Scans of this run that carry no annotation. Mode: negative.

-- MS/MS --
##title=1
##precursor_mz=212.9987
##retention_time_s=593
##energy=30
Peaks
118.9232  112
152.9812  36
166.9921  42
168.9885  999

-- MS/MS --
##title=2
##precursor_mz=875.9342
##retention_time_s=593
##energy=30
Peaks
60.9951  80
62.0105  110
88.1212  89
135.9842  84
211.0999  999
219.9901  92
302.8251  165
302.8422  112
332.8632  95

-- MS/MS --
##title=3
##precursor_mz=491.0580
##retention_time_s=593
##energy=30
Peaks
54.9053  207
79.9624  188
178.1747  169
298.2241  215
302.8355  999
311.3125  175

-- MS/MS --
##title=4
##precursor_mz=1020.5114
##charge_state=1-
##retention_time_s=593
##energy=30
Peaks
106.8633  465
203.9906  516
256.9311  513
302.8206  999
302.8406  905
308.2737  503
325.8964  495
471.1297  484
494.5541  481
584.0388  584
702.1099  543

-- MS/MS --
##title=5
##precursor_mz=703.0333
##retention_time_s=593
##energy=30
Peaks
61.0657  355
62.0520  340
64.9722  417
84.0777  353
162.0472  383
204.8357  385
208.7888  415
243.8383  401
259.1237  346
302.8236  999
302.8425  605
530.8453  428

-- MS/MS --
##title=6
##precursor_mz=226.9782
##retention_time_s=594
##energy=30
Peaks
62.0695  39
68.9946  147
112.9845  999
142.9916  37
158.9781  41

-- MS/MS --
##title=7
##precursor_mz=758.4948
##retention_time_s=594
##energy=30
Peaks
62.0562  442
152.9948  456
194.1933  260
253.2171  425
265.1519  294
281.2483  591
302.8248  999
320.3831  309
320.6636  311
544.8586  282

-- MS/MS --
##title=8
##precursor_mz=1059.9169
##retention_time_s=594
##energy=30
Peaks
139.1117  176
182.0822  199
198.7873  213
291.3315  222
302.8366  999
303.0074  191
366.1812  215
421.3872  243
472.5392  201
492.9398  220
705.9317  275
947.1954  273

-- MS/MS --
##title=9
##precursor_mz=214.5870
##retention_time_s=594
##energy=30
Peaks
62.0815  999
116.8965  649
129.0329  686
134.0943  638

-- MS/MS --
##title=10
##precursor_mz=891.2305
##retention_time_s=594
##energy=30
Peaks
62.0893  409
302.8168  649
302.8381  999
347.1570  332
511.7818  301
533.7594  291
619.6671  289
647.1024  297

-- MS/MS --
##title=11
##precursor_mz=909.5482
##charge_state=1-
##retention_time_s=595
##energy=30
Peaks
83.0119  210
91.9909  229
177.0856  241
281.2489  399
302.8353  999
329.2485  379
525.4561  296
703.1291  252
820.2246  268

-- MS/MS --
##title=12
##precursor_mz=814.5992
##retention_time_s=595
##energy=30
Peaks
60.9562  229
62.0734  232
67.9008  213
68.9946  293
112.9843  954
184.7994  230
273.0411  238
302.8257  999
369.9233  245
370.7794  271
533.8162  245
645.5228  232
735.2726  282
771.5345  262

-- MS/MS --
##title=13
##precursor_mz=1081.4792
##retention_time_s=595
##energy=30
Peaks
212.9746  999
217.0525  182
302.8256  280
311.9810  205
366.2764  206
467.7522  220
724.2755  205
937.3032  268

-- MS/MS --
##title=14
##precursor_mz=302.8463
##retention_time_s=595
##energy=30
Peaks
62.0559  835
71.9798  946
117.9771  931
155.9240  798
192.0248  999

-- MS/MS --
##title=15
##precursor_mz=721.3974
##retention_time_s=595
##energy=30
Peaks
60.9145  182
67.0716  153
154.8325  179
212.9767  999
302.8230  233
529.7488  201
672.7800  171

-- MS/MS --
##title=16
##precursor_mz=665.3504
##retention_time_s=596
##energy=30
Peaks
73.0189  287
108.9336  290
152.1741  299
178.9059  311
214.9367  999
355.2940  306

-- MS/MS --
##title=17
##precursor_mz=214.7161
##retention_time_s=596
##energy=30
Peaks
52.0034  999

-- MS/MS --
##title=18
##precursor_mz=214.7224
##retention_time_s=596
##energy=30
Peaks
51.5197  999
54.4551  896
71.0162  872
73.8770  922
78.2579  807
78.2768  913
81.6005  905
96.6485  910

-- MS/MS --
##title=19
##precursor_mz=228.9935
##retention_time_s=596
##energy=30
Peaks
68.9946  144
104.0762  44
112.9845  999
126.9455  49
182.9881  425

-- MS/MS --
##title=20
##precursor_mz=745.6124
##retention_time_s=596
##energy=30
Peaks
137.0975  239
168.0424  332
237.1241  289
253.2175  757
281.2488  513
302.8381  999
703.4050  586

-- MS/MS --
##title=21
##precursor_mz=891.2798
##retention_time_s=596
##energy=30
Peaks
214.9368  999
214.9487  738
302.8272  517
315.1514  393
344.1207  378
482.8540  477

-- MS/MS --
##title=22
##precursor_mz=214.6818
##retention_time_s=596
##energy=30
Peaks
62.0654  824
62.0670  999
78.8771  714
204.9323  695

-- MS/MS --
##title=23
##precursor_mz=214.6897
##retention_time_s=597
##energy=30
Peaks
52.7367  810
55.7558  824
59.5479  691
60.7419  759
62.0684  999
62.1389  820
114.4844  761

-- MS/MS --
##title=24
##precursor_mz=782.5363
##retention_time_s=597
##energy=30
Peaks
78.9579  171
96.9683  32
152.9949  538
212.9760  157
255.2327  999
290.2660  32
302.8342  34
303.2331  279
389.1513  32
391.2255  180
409.2357  99
597.9619  31

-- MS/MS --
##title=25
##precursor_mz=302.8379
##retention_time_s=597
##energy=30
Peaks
54.7567  845
69.8221  974
78.9546  894
86.7091  897
103.2089  883
111.8186  835
117.7101  890
170.1378  999
223.5175  938

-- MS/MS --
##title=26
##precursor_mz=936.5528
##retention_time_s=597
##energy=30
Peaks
79.8939  188
142.0840  205
197.0500  182
302.8342  999
637.7141  188
703.4034  328

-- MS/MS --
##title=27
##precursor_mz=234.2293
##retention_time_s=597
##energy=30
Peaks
50.0348  789
53.9031  744
54.9203  999
117.9573  836
156.0561  980
210.1988  860

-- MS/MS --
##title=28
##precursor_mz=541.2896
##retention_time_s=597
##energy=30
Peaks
58.9921  174
60.8947  192
62.0911  287
110.9982  194
125.1281  202
217.8204  225
300.8481  206
302.8298  999
345.6746  194
428.4406  200

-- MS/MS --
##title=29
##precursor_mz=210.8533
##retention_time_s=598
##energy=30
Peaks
53.0107  500
112.9844  999
116.8963  549
149.1218  421
167.1066  470

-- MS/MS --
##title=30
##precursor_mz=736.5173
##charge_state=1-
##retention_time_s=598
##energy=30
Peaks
62.0797  122
146.1032  113
168.1706  103
217.8617  104
227.2013  755
241.2172  832
253.2173  827
259.2429  108
302.8355  471
303.2326  999
323.1721  104
395.1352  156
677.1517  119
687.4025  96
702.2844  143

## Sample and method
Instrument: Thermo Q Exactive HF-X Orbitrap
Method: data-dependent MS2, negative mode
Run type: pooled QC
Sample: material: Hep3B Cells; chromatography: Reversed phase; Thermo Accucore C30 (150 x 2.1mm,2.6um)
Study: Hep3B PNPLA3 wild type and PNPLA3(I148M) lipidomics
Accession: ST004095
